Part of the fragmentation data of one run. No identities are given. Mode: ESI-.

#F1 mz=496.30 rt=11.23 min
	79.958 (I=19)
	124.007 (I=12)
	496.300 (I=999)

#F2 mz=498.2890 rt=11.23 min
	498.289 (I=999)

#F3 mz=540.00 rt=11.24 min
	540.000 (I=999)

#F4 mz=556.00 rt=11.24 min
	556.000 (I=999)

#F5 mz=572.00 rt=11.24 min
	572.000 (I=999)

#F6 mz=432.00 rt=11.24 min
	432.000 (I=999)

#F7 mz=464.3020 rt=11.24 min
	464.302 (I=999)

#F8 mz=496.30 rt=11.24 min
	79.958 (I=31)
	124.007 (I=5)
	496.300 (I=999)

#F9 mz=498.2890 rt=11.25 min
	498.289 (I=999)

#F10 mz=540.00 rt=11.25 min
	540.000 (I=999)

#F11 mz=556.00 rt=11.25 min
	556.000 (I=999)

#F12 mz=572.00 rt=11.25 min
	572.000 (I=999)

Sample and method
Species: Mus musculus
Instrument: Thermo TSQ Quantiva
Preparation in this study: Bile acids extracted in methanol with recovery spikes; bile, liver and intestine diluted and filtered. UHPLC gradient (33 min) on Thermo TSQ Quantiva, targeted quantification in Skyline against standard curves.
Method: bile acid analysis, targeted LC-MS
Genotype: liver-specific TCF7L2 DNA-binding domain deletion (Hep-TCF7L2 delta DBD)
Material: Gallbladder
Treatment: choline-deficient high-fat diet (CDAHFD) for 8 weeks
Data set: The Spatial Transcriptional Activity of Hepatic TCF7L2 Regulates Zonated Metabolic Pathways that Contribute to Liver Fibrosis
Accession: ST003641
